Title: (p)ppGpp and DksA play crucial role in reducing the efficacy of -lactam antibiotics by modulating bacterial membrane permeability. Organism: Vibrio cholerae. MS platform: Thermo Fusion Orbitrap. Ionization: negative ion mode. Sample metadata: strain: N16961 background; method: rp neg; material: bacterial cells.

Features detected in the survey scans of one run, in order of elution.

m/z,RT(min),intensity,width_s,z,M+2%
90.995,12.26,9.7e3,23,-,-
547.857,12.26,9.0e3,34,-,-
390.881,12.26,7.5e3,25,-,-
239.988,12.26,7.2e3,30,-,-
718.855,12.26,6.0e3,39,-,-
118.931,12.26,5.4e3,23,-,-
132.030,12.26,4.9e3,58,-,-
475.859,12.26,4.7e3,23,-,-
444.891,12.26,4.7e3,23,-,-
614.829,12.26,3.8e3,19,-,-
452.923,12.29,3.1e4,51,-,-
362.941,12.29,3.1e4,43,-,-
240.929,12.29,1.4e4,48,-,-
572.852,12.29,1.1e4,32,-,-
417.900,12.29,1.0e4,35,-,-
510.881,12.29,1.0e4,30,-,-
666.843,12.29,8.9e3,30,-,-
459.884,12.29,8.8e3,41,-,-
588.826,12.29,8.4e3,23,-,-
578.869,12.29,8.2e3,20,-,-
322.893,12.29,8.2e3,25,-,-
228.903,12.29,7.5e3,37,-,-
325.907,12.29,6.3e3,62,-,-
292.987,12.29,6.1e3,30,-,-
537.829,12.29,5.3e3,18,-,-
410.865,12.29,4.5e3,34,-,-
609.828,12.29,4.5e3,20,-,-
393.894,12.29,4.4e3,50,-,-
126.979,12.29,4.3e3,41,-,-
484.871,12.29,4.0e3,16,-,-
339.878,12.29,3.6e3,9,-,-
154.974,12.32,3.0e4,43,-,-
604.872,12.32,7.8e3,28,-,-
257.919,12.32,7.2e3,44,-,-
498.916,12.32,6.3e3,34,-,-
230.900,12.32,6.2e3,27,-,-
313.881,12.32,5.5e3,44,-,-
734.830,12.32,5.2e3,27,-,-
90.773,12.32,5.1e3,30,-,-
91.235,12.32,4.9e3,19,-,-
667.859,12.32,4.7e3,37,-,-
192.959,12.32,4.7e3,11,-,-
112.971,12.32,4.3e3,7,-,-
468.897,12.35,1.3e4,35,-,-
204.957,12.35,1.2e4,35,-,-
391.897,12.35,1.0e4,46,-,-
214.953,12.35,5.6e3,57,-,-
548.874,12.35,5.1e3,41,-,-
76.988,12.35,5.0e3,64,-,-
236.929,12.35,4.0e3,16,-,-
332.922,12.38,2.1e4,35,-,-
520.911,12.38,1.6e4,48,-,-
469.913,12.38,1.6e4,44,-,-
90.993,12.38,1.4e4,28,-,-
536.884,12.38,1.0e4,34,-,-
553.875,12.38,6.3e3,41,-,-
269.212,12.38,4.1e3,23,-,-
255.922,12.41,1.4e4,51,-,-
442.894,12.41,1.1e4,55,-,-
485.887,12.41,7.4e3,41,-,-
367.907,12.41,6.1e3,19,-,-
458.868,12.41,5.1e3,32,-,-
218.963,12.41,4.8e3,16,-,-
315.878,12.41,3.2e3,25,-,-
131.984,12.41,3.0e3,16,-,-
323.909,12.44,1.6e4,48,-,-
114.990,12.44,9.2e3,12,-,-
172.958,12.44,6.3e3,41,-,-
605.888,12.44,6.0e3,25,-,-
281.925,12.44,5.8e3,46,-,-
280.938,12.47,1.2e4,28,-,-
184.950,12.47,7.3e3,58,-,-
527.872,12.47,6.5e3,44,-,-
166.994,12.47,5.9e3,37,-,-
91.235,12.47,5.9e3,42,-,-
136.863,12.49,1.3e4,11,-,-
588.898,12.49,1.1e4,41,-,-
244.972,12.49,9.9e3,37,-,-
201.932,12.49,8.0e3,27,-,-
526.856,12.49,5.7e3,16,-,-
621.862,12.49,4.7e3,30,-,-
298.944,12.49,4.0e3,32,-,-
277.877,12.49,3.2e3,18,-,-
215.010,12.49,3.0e3,14,-,-
202.961,12.52,5.2e3,75,-,-
130.957,12.52,4.9e3,30,-,-
143.108,12.52,4.5e3,21,-,-
388.913,12.52,3.4e3,19,-,-
113.000,12.52,2.7e3,7,-,-
91.014,12.55,1.5e4,21,-,-
364.878,12.55,4.5e3,23,-,-
111.009,12.55,4.1e3,37,-,-
136.983,12.55,3.5e3,25,-,-
191.932,12.55,3.0e3,9,-,-
320.953,12.58,7.9e3,39,-,-
486.903,12.58,5.0e3,28,-,-
138.860,12.58,4.0e3,18,-,-
646.857,12.58,2.7e3,21,-,-
90.995,12.61,9.8e3,23,-,-
330.921,12.61,5.5e3,30,-,-
507.876,12.61,4.7e3,19,-,-
554.890,12.61,4.5e3,19,-,-
222.950,12.61,3.4e3,34,-,-
250.145,12.61,2.9e3,21,-,-
377.006,12.61,2.5e3,16,-,-
270.971,12.64,1.7e4,44,-,-
365.884,12.64,4.3e3,35,-,-
595.860,12.64,3.0e3,14,-,-
136.040,12.64,2.9e3,11,-,-
183.914,12.64,2.7e3,16,-,-
289.934,12.70,3.4e3,25,-,-
101.024,12.73,2.8e4,39,-,-
116.035,12.73,2.6e4,62,-,-
242.976,12.73,8.9e3,44,-,-
418.916,12.73,7.5e3,46,-,-
146.983,12.73,3.3e3,12,-,-
177.957,12.76,1.1e4,78,-,-
126.019,12.76,2.6e3,12,-,-
192.993,12.79,3.1e4,46,-,-
136.863,12.79,1.9e4,59,-,-
222.950,12.79,4.6e3,9,-,-
525.129,12.79,4.3e3,14,-,-
392.930,12.79,4.1e3,32,-,-
233.861,12.79,3.1e3,27,-,-
163.929,12.79,3.0e3,12,-,-
88.988,12.82,3.5e3,9,-,-
90.993,12.85,1.7e4,12,-,-
114.990,12.85,8.3e3,9,-,-
135.031,12.85,4.1e3,53,-,-
172.098,12.85,2.5e3,11,-,-
482.900,12.88,4.6e3,16,-,-
144.943,12.88,3.1e3,9,-,-
112.971,12.88,3.1e3,25,-,-
308.935,12.91,7.4e3,69,-,-
171.832,12.91,4.4e3,37,-,-
318.930,12.91,3.3e3,16,-,-
348.928,12.91,3.3e3,41,-,-
164.998,12.94,6.6e3,37,-,-
365.889,12.94,4.5e3,16,-,-
219.952,12.94,4.5e3,69,-,-
254.927,12.94,3.5e3,28,-,-
90.774,12.94,3.4e3,19,-,-
104.954,12.97,2.4e4,23,-,-
201.113,12.97,3.9e3,21,-,-
352.912,12.97,2.9e3,14,-,-
179.071,12.97,2.9e3,25,-,-
134.047,13.00,3.3e4,66,-,-
412.899,13.00,5.2e3,12,-,-
199.098,13.00,4.8e3,53,-,-
320.904,13.03,4.5e3,43,-,-
364.896,13.03,3.2e3,18,-,-
203.886,13.03,3.1e3,39,-,-
169.087,13.03,2.8e3,39,-,-
292.958,13.06,4.4e3,66,-,-
410.935,13.06,4.3e3,37,-,-
269.212,13.06,3.4e3,25,-,-
222.985,13.06,2.8e3,11,-,-
298.888,13.06,2.8e3,14,-,-
158.046,13.09,2.9e3,41,-,-
248.923,13.09,2.3e3,11,-,-
196.944,13.11,1.4e4,73,-,-
426.022,13.11,4.1e3,48,-,-
378.897,13.11,3.5e3,22,-,-
599.872,13.11,3.3e3,25,-,-
286.919,13.14,4.0e3,18,-,-
90.992,13.17,1.1e4,9,-,-
238.957,13.17,3.2e3,53,-,-
193.952,13.17,2.7e3,22,-,-
134.047,13.20,3.2e4,9,-,-
482.900,13.20,4.4e3,25,-,-
200.965,13.20,4.3e3,43,-,-
194.856,13.20,4.0e3,11,-,-
442.053,13.20,3.9e3,20,-,-
486.903,13.20,3.5e3,16,-,-
123.020,13.20,3.1e3,22,-,-
201.889,13.23,5.3e3,76,-,-
507.876,13.26,3.8e3,22,-,-
185.118,13.26,3.8e3,16,-,-
232.945,13.26,3.6e3,36,-,-
249.905,13.26,2.7e3,14,-,-
102.949,13.30,1.9e4,7,-,-
191.855,13.30,1.6e4,7,-,-
216.877,13.30,1.4e4,7,-,-
136.910,13.30,1.1e4,16,-,-
224.909,13.30,1.0e4,7,-,-
143.865,13.30,1.0e4,7,-,-
199.887,13.30,9.2e3,7,-,-
153.900,13.30,8.3e3,14,-,-
159.879,13.30,6.4e3,9,-,-
128.878,13.30,6.4e3,22,-,-
248.887,13.30,6.1e3,7,-,-
401.853,13.30,5.7e3,30,-,-
236.937,13.30,3.3e3,46,-,-
280.941,13.30,3.3e3,14,-,-
127.003,13.30,2.8e3,16,-,-
258.959,13.33,4.6e3,68,-,-
155.035,13.33,4.1e3,14,-,-
132.030,13.33,3.3e3,14,-,-
339.992,13.33,3.3e3,29,-,-
166.833,13.33,2.5e3,9,-,-
